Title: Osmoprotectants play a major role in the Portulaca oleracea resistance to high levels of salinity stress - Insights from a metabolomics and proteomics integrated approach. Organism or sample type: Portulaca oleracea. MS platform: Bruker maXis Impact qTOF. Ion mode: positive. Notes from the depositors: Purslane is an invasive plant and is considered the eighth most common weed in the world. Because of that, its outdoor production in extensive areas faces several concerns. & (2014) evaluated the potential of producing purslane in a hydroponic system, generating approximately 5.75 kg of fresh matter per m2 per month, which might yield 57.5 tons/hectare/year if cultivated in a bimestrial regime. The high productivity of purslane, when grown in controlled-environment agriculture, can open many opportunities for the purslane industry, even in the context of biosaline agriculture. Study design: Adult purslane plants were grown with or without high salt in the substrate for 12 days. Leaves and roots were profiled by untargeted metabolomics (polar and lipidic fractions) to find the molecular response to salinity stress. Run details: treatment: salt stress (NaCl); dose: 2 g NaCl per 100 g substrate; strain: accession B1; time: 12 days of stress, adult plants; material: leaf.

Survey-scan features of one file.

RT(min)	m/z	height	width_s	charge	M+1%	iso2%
1.14	694.401	1.0e3	3	-	-	-
1.14	634.416	9.8e2	14	-	-	-
1.15	1083.908	1.6e3	5	-	-	-
1.15	371.162	1.6e3	5	-	-	-
1.15	323.222	1.4e3	4	-	-	-
1.15	317.208	1.1e3	10	-	-	-
1.16	1276.710	1.8e3	6	-	-	-
1.16	340.282	1.4e3	3	-	-	-
1.16	331.187	1.3e3	3	-	-	-
1.16	1282.052	1.2e3	9	-	-	-
1.16	957.783	1.1e3	7	-	-	-
1.16	922.529	8.8e2	6	-	-	-
1.17	756.451	1.9e3	5	1	66	-
1.17	1276.041	1.8e3	6	1	74	-
1.17	349.181	1.7e3	3	-	-	-
1.17	957.533	1.4e3	10	-	-	-
1.17	424.363	1.1e3	7	-	-	-
1.17	797.579	8.9e2	4	-	-	-
1.17	431.247	8.4e2	5	-	-	-
1.18	344.228	1.6e3	16	-	-	-
1.18	343.227	1.6e3	7	-	-	-
1.18	790.492	1.5e3	6	-	-	-
1.18	795.443	1.4e3	4	-	-	-
1.18	453.300	1.1e3	5	-	-	-
1.18	315.193	1.0e3	5	-	-	-
1.18	1078.901	8.4e2	4	-	-	-
1.18	1276.377	2.0e3	7	-	-	-
1.18	936.547	1.6e3	7	1	55	-
1.18	1281.718	1.3e3	7	-	-	-
1.18	957.282	1.1e3	9	-	-	-
1.18	941.502	1.1e3	7	-	-	-
1.18	906.537	9.2e2	9	-	-	-
1.18	377.327	8.1e2	10	-	-	-
1.19	532.347	2.1e3	4	-	-	-
1.19	338.267	1.1e3	2	-	-	-
1.19	468.389	1.1e3	7	-	-	-
1.19	838.596	1.1e3	11	-	-	-
1.19	1275.706	1.0e3	9	-	-	-
1.19	343.295	9.3e2	4	-	-	-
1.19	1282.385	8.9e2	7	-	-	-
1.19	512.413	8.0e2	5	-	-	-
1.20	359.316	1.1e3	45	-	-	-
1.20	545.382	1.1e3	7	-	-	-
1.20	299.163	1.1e3	2	-	-	-
1.20	393.292	9.0e2	4	-	-	-
1.21	1369.430	2.1e3	6	1	34	-
1.21	1369.766	1.8e3	5	1	36	-
1.21	515.320	1.0e3	3	-	-	-
1.21	707.436	9.4e2	3	-	-	-
1.21	563.392	9.4e2	2	-	-	-
1.21	372.319	8.5e2	15	-	-	-
1.22	1022.816	1.9e3	6	2	109	-
1.22	307.226	1.9e3	4	-	-	-
1.22	726.434	1.7e3	5	1	54	-
1.22	1363.421	1.3e3	5	3	153	-
1.22	815.251	9.2e2	5	-	-	-
1.22	489.806	8.2e2	16	-	-	-
1.23	1018.562	1.9e3	5	2	102	-
1.23	347.219	1.7e3	4	-	-	-
1.23	1022.566	1.5e3	3	2	147	-
1.23	815.049	1.5e3	4	-	-	-
1.23	561.378	1.4e3	4	-	-	-
1.23	1370.098	1.4e3	5	-	-	-
1.23	1368.757	9.4e2	3	3	167	-
1.23	438.378	9.1e2	15	-	-	-
1.23	723.430	9.1e2	4	-	-	-
1.23	867.617	9.0e2	6	-	-	-
1.23	1023.815	1.2e3	4	-	-	-
1.23	518.323	1.2e3	6	-	-	-
1.23	705.420	1.2e3	7	1	68	-
1.23	874.518	1.0e3	2	-	-	-
1.23	335.258	1.0e3	3	-	-	-
1.23	436.281	8.3e2	4	-	-	-
1.24	1018.310	9.9e2	5	2	177	-
1.24	695.391	9.3e2	4	-	-	-
1.24	681.494	8.7e2	5	-	-	-
1.25	295.226	2.3e3	5	-	-	-
1.25	1039.582	2.2e3	9	-	-	-
1.25	349.234	2.1e3	4	-	-	-
1.25	1386.778	1.8e3	5	-	-	-
1.25	1386.107	1.7e3	8	-	-	-
1.25	1386.443	1.6e3	8	-	-	-
1.25	1385.440	1.1e3	4	-	-	-
1.25	621.442	8.8e2	7	-	-	-
1.26	674.459	1.4e3	3	-	-	-
1.26	1039.331	1.3e3	8	-	-	-
1.26	1043.831	1.1e3	9	-	-	-
1.26	327.254	1.1e3	4	-	-	-
1.26	509.848	1.1e3	34	-	-	-
1.26	897.140	1.0e3	18	-	-	-
1.26	295.922	8.2e2	3	-	-	-
1.27	632.407	1.6e3	10	-	-	-
1.28	1040.083	2.3e3	8	-	-	-
1.28	301.141	2.0e3	61	-	-	-
1.28	555.292	1.6e3	4	-	-	-
1.28	832.068	1.3e3	5	-	-	-
1.28	832.267	1.2e3	9	-	-	-
1.28	1040.583	1.2e3	9	-	-	-
1.28	310.244	1.2e3	2	-	-	-
1.28	731.466	1.0e3	5	-	-	-
1.28	759.427	9.3e2	4	-	-	-
1.28	805.470	8.3e2	3	-	-	-
1.28	831.868	1.2e3	4	-	-	-
1.28	868.119	8.5e2	8	-	-	-
1.28	770.463	8.4e2	4	-	-	-
1.28	345.136	8.3e2	3	-	-	-
1.29	355.285	1.8e3	4	-	-	-
1.29	795.427	1.8e3	5	1	53	-
1.29	1385.774	1.5e3	7	-	-	-
1.29	641.417	1.0e3	12	-	-	-
1.29	1387.109	9.4e2	4	-	-	-
1.30	657.392	1.4e3	5	-	-	-
1.30	470.332	1.2e3	49	-	-	-
1.30	812.506	1.1e3	4	-	-	-
1.30	764.406	8.5e2	3	-	-	-
1.31	700.452	8.8e2	9	-	-	-
1.32	722.458	1.0e3	7	-	-	-
1.32	297.241	9.8e2	11	-	-	-
1.32	306.895	9.0e2	3	-	-	-
1.33	393.295	1.2e3	19	-	-	-
1.33	297.878	1.1e3	14	-	-	-
1.33	431.254	1.9e3	7	-	-	-
1.33	331.217	1.5e3	4	-	-	-
1.33	447.230	1.2e3	8	-	-	-
1.33	867.617	9.0e2	12	-	-	-
1.33	780.556	8.3e2	18	-	-	-
1.34	299.257	1.2e3	9	-	-	-
1.34	733.391	1.0e3	4	-	-	-
1.34	707.466	9.3e2	3	-	-	-
1.34	492.836	8.1e2	5	-	-	-
1.35	840.545	1.3e3	8	-	-	-
1.35	634.418	1.1e3	8	-	-	-
1.35	617.417	1.0e3	29	-	-	-
1.35	739.537	8.8e2	10	-	-	-
1.35	722.514	8.5e2	2	-	-	-
1.35	767.450	8.4e2	6	-	-	-
1.36	986.604	1.8e3	6	1	76	-
1.36	746.503	9.6e2	3	-	-	-
1.36	845.498	8.1e2	9	-	-	-
1.37	489.809	2.3e3	2	-	-	-
1.37	471.794	1.8e3	3	-	-	-
1.37	706.463	1.6e3	5	-	-	-
1.37	751.454	1.4e3	10	-	-	-
1.37	367.262	1.2e3	5	-	-	-
1.37	604.833	1.1e3	16	-	-	-
1.37	340.259	8.3e2	5	-	-	-
1.37	432.259	8.1e2	5	-	-	-
1.38	991.555	1.4e3	5	-	-	-
1.38	732.477	1.4e3	4	1	73	-
1.38	424.896	1.2e3	48	-	-	-
1.38	523.358	1.0e3	4	-	-	-
1.38	312.362	9.4e2	3	-	-	-
1.38	671.371	9.3e2	19	-	-	-
1.38	357.300	8.4e2	3	-	-	-
1.38	726.478	2.0e3	4	1	52	-
1.38	776.511	1.2e3	10	-	-	-
1.38	841.549	1.0e3	4	-	-	-
1.38	959.965	9.8e2	6	-	-	-
1.38	842.557	8.9e2	8	-	-	-
1.38	325.233	8.6e2	3	-	-	-
1.39	640.385	1.9e3	9	1	45	-
1.39	814.522	1.8e3	5	1	58	-
1.39	566.406	1.8e3	7	-	-	-
1.39	522.354	1.8e3	8	-	-	-
1.39	520.351	9.9e2	4	-	-	-
1.39	300.203	8.3e2	3	-	-	-
1.40	970.608	8.4e2	2	-	-	-
1.41	743.436	2.2e3	4	1	52	-
1.41	415.269	1.1e3	17	-	-	-
1.41	431.241	1.0e3	20	-	-	-
1.41	376.273	9.9e2	3	-	-	-
1.41	738.478	9.4e2	5	-	-	-
1.41	301.212	8.7e2	5	-	-	-
1.42	496.340	1.7e3	6	-	-	-
1.42	567.416	1.4e3	8	-	-	-
1.42	650.439	1.4e3	6	-	-	-
1.42	582.405	1.1e3	5	-	-	-
1.42	549.406	9.9e2	23	-	-	-
1.42	371.101	8.5e2	5	-	-	-
1.42	663.452	8.2e2	3	-	-	-
1.43	1333.538	1.0e3	7	-	-	-
1.43	631.435	1.0e3	10	-	-	-
1.43	702.470	1.5e3	7	1	60	-
1.43	1333.341	1.3e3	7	-	-	-
1.43	719.437	9.7e2	3	-	-	-
1.43	1333.738	8.0e2	6	-	-	-
1.44	624.410	1.6e3	14	-	-	-
1.44	1333.140	1.3e3	7	-	-	-
1.44	831.463	1.2e3	4	-	-	-
1.44	714.472	1.1e3	6	-	-	-
1.44	415.263	9.7e2	6	-	-	-
1.44	1111.119	9.2e2	3	-	-	-
1.45	784.476	2.2e3	4	-	-	-
1.45	1336.746	9.6e2	5	-	-	-
1.45	896.640	9.3e2	20	-	-	-
1.45	720.438	9.0e2	3	-	-	-
1.46	826.523	2.2e3	5	-	-	-
1.46	809.576	8.8e2	12	-	-	-
1.47	748.474	1.7e3	4	1	63	-
1.47	968.591	1.6e3	4	1	64	-
1.47	369.384	1.0e3	3	-	-	-
1.48	790.522	2.1e3	5	-	-	-
1.48	827.492	1.3e3	6	1	76	-
1.48	570.457	1.2e3	6	-	-	-
1.48	510.355	1.2e3	7	-	-	-
1.48	868.120	9.0e2	17	-	-	-
1.48	983.700	8.1e2	10	-	-	-
1.49	678.469	1.7e3	5	1	42	-
1.49	284.957	1.7e3	45	-	-	-
1.49	304.896	1.7e3	48	-	-	-
1.49	337.309	1.1e3	4	-	-	-
1.49	526.431	1.0e3	15	-	-	-
1.49	438.379	9.4e2	26	-	-	-
1.50	733.448	1.3e3	5	-	-	-
1.50	468.389	9.9e2	30	-	-	-
1.50	371.228	9.0e2	9	-	-	-
1.50	308.193	8.8e2	9	-	-	-
1.50	791.525	8.8e2	5	-	-	-
1.50	758.883	8.6e2	11	-	-	-
1.50	614.483	8.5e2	4	-	-	-
1.51	822.535	1.6e3	8	1	55	-
1.51	482.405	1.3e3	36	-	-	-
1.51	490.860	1.2e3	43	-	-	-
1.51	331.923	1.1e3	24	-	-	-
1.51	452.396	9.2e2	5	-	-	-
1.51	745.450	8.9e2	4	-	-	-
1.51	436.280	8.8e2	11	-	-	-
1.51	406.329	8.6e2	19	-	-	-
1.51	424.364	8.5e2	5	-	-	-
1.52	830.509	2.3e3	6	-	-	-
1.52	743.434	1.9e3	4	1	70	-
1.52	845.481	1.4e3	6	1	79	-
1.52	734.495	1.2e3	4	-	-	-
1.52	377.326	1.2e3	15	-	-	-
1.52	458.262	8.2e2	3	-	-	-
1.52	430.911	8.0e2	7	-	-	-
1.52	836.274	8.0e2	3	-	-	-
1.53	457.261	1.6e3	38	-	-	-
1.53	732.481	1.3e3	7	-	-	-
1.53	680.482	1.0e3	8	-	-	-
1.53	297.241	8.2e2	7	-	-	-
1.53	418.284	1.2e3	2	-	-	-
1.53	844.575	8.9e2	4	-	-	-
1.53	664.470	8.7e2	5	-	-	-
1.54	570.384	1.6e3	64	-	-	-
1.54	681.493	9.5e2	14	-	-	-
1.55	810.528	1.0e3	7	-	-	-
1.56	441.293	1.2e3	5	-	-	-
1.57	954.683	9.9e2	2	-	-	-
1.57	489.807	8.3e2	6	-	-	-
1.58	751.536	1.5e3	13	-	-	-
1.58	808.554	1.4e3	7	-	-	-
1.58	331.284	1.3e3	5	-	-	-
1.58	299.874	1.1e3	13	-	-	-
1.58	295.225	9.4e2	4	-	-	-
1.58	847.498	8.8e2	4	-	-	-
1.58	315.156	8.6e2	8	-	-	-
1.59	362.926	1.3e3	52	-	-	-
1.59	518.368	1.2e3	3	-	-	-
1.59	809.570	9.7e2	8	-	-	-
1.59	486.306	9.4e2	30	-	-	-
1.60	369.239	1.0e3	4	-	-	-
1.60	959.962	9.5e2	27	-	-	-
1.61	524.371	1.2e3	5	-	-	-
1.61	722.512	8.3e2	3	-	-	-
1.62	831.520	2.3e3	8	1	60	-
1.62	313.273	1.6e3	6	-	-	-
1.62	359.315	1.1e3	4	-	-	-
1.63	379.282	1.4e3	6	-	-	-
1.63	739.535	9.3e2	5	-	-	-
1.63	813.545	1.6e3	5	-	-	-
1.63	300.896	1.4e3	5	-	-	-
1.63	320.236	1.0e3	5	-	-	-
1.63	345.141	9.5e2	14	-	-	-
1.64	587.357	1.1e3	49	-	-	-
1.64	663.453	1.0e3	12	-	-	-
1.64	925.659	9.4e2	4	-	-	-
1.65	789.513	1.7e3	6	1	51	-
1.65	505.853	1.5e3	53	-	-	-
1.65	754.465	1.3e3	4	-	-	-
1.66	796.547	1.3e3	4	-	-	-
1.66	816.534	1.1e3	8	-	-	-
1.66	627.462	1.1e3	4	-	-	-
1.66	463.378	9.7e2	6	-	-	-
1.66	345.134	9.3e2	9	-	-	-
1.66	373.933	8.3e2	4	-	-	-
1.66	362.864	8.1e2	5	-	-	-
1.67	827.469	1.1e3	3	-	-	-
1.67	371.229	8.2e2	8	-	-	-
1.68	955.567	2.0e3	4	1	48	-
1.68	356.909	1.7e3	22	-	-	-
1.68	408.309	1.2e3	8	-	-	-
1.68	861.477	1.1e3	3	-	-	-
1.68	372.319	1.1e3	24	-	-	-
1.68	324.153	8.7e2	5	-	-	-
1.69	424.282	1.5e3	6	-	-	-
1.70	310.912	1.7e3	44	-	-	-
1.70	440.871	1.1e3	13	-	-	-
1.70	778.230	9.2e2	13	-	-	-
1.70	867.618	8.5e2	9	-	-	-
1.71	796.515	8.2e2	3	-	-	-
1.72	751.536	1.0e3	8	-	-	-
1.72	758.883	8.8e2	6	-	-	-
1.73	471.795	1.3e3	4	-	-	-
1.73	810.569	9.4e2	8	-	-	-
1.73	489.806	8.6e2	3	-	-	-
1.73	815.559	1.8e3	7	-	-	-
1.73	461.362	9.9e2	32	-	-	-
1.74	491.353	9.7e2	6	-	-	-
1.74	834.539	8.5e2	7	-	-	-
1.75	300.205	1.1e3	14	-	-	-
1.77	833.536	1.8e3	6	-	-	-
1.77	828.583	1.8e3	5	1	64	-
1.77	830.552	1.2e3	8	-	-	-
1.77	372.885	9.2e2	12	-	-	-
1.78	794.531	9.0e2	9	-	-	-
1.78	738.506	1.7e3	5	-	-	-
1.78	567.420	1.4e3	15	1	49	-
1.78	604.834	1.2e3	24	-	-	-
1.78	792.534	9.5e2	2	-	-	-
1.78	335.292	9.4e2	5	-	-	-
1.78	512.413	8.6e2	6	-	-	-
1.79	730.464	1.3e3	5	-	-	-
1.79	436.279	1.0e3	9	-	-	-
1.79	631.434	9.7e2	16	-	-	-
1.80	817.545	1.7e3	6	-	-	-
1.80	798.561	1.5e3	10	1	45	-
1.80	809.571	1.2e3	23	-	-	-
1.80	829.486	1.1e3	4	-	-	-
1.80	681.493	9.6e2	26	-	-	-
1.80	1521.969	9.2e2	56	-	-	-
1.81	725.562	9.8e2	29	-	-	-
1.81	791.530	9.2e2	6	-	-	-
1.81	720.189	9.2e2	9	-	-	-
1.81	867.617	8.1e2	16	-	-	-
1.82	731.468	1.0e3	4	-	-	-
1.83	368.425	1.4e3	8	-	-	-
1.83	808.554	1.5e3	8	-	-	-
1.83	301.211	1.1e3	8	-	-	-
1.85	858.538	2.2e3	5	1	65	-
1.86	341.305	1.3e3	5	-	-	-
1.86	838.597	9.9e2	31	-	-	-
1.86	360.322	9.8e2	10	-	-	-
1.87	925.662	1.1e3	10	-	-	-
1.87	521.357	1.0e3	14	-	-	-
1.88	332.292	2.2e3	5	-	-	-
1.88	359.316	1.6e3	9	-	-	-
1.88	397.271	1.4e3	6	-	-	-
1.88	520.354	1.6e3	17	-	-	-
1.88	495.832	1.4e3	56	-	-	-
1.88	439.341	1.3e3	5	-	-	-
1.88	293.283	1.1e3	5	-	-	-
1.88	372.318	8.4e2	6	-	-	-
1.89	485.356	9.3e2	5	-	-	-
1.89	967.616	8.6e2	3	-	-	-
1.90	791.558	1.1e3	5	-	-	-
1.90	447.381	1.0e3	3	-	-	-
1.92	840.546	1.2e3	5	-	-	-
1.92	487.375	1.0e3	3	-	-	-
1.92	436.277	8.2e2	3	-	-	-
1.93	845.501	1.1e3	6	1	57	-
1.93	315.157	8.3e2	10	-	-	-
1.93	445.367	1.1e3	10	-	-	-
1.93	874.543	8.9e2	3	-	-	-
1.94	816.574	2.0e3	7	1	72	-
1.94	796.547	1.6e3	11	1	74	-
1.94	842.561	1.1e3	2	-	-	-
1.95	441.297	1.6e3	16	-	-	-
1.97	815.528	2.3e3	7	-	-	-
1.97	509.849	1.3e3	10	-	-	-
1.97	954.682	1.0e3	3	-	-	-
1.97	337.274	9.4e2	4	-	-	-
1.97	378.900	8.3e2	5	-	-	-
1.97	752.035	8.1e2	11	-	-	-
1.97	790.527	1.9e3	4	1	58	-
1.97	345.134	1.1e3	3	-	-	-
1.98	471.795	1.6e3	15	-	-	-
1.98	741.525	1.5e3	6	-	-	-
1.98	479.372	1.5e3	6	1	40	-
1.98	774.562	1.4e3	5	-	-	-
1.98	793.544	1.0e3	5	-	-	-
1.99	840.497	1.3e3	4	-	-	-
1.99	861.475	1.2e3	7	1	84	-
1.99	803.541	1.2e3	4	-	-	-
1.99	311.236	8.4e2	4	-	-	-
2.00	310.311	9.3e2	4	-	-	-
2.00	297.242	8.9e2	8	-	-	-
2.02	832.569	1.2e3	5	-	-	-
2.02	441.373	1.1e3	5	-	-	-
2.02	968.582	1.1e3	6	-	-	-
2.02	468.389	8.4e2	10	-	-	-
2.02	839.494	1.9e3	5	-	-	-
2.03	967.576	1.1e3	7	-	-	-
2.03	408.312	9.6e2	5	-	-	-
2.03	371.227	9.3e2	6	-	-	-
2.03	1101.499	8.5e2	7	-	-	-
2.04	743.485	2.2e3	5	1	57	-
2.04	325.310	2.0e3	5	1	29	-
2.04	955.185	1.1e3	12	-	-	-
2.04	819.560	8.7e2	5	-	-	-
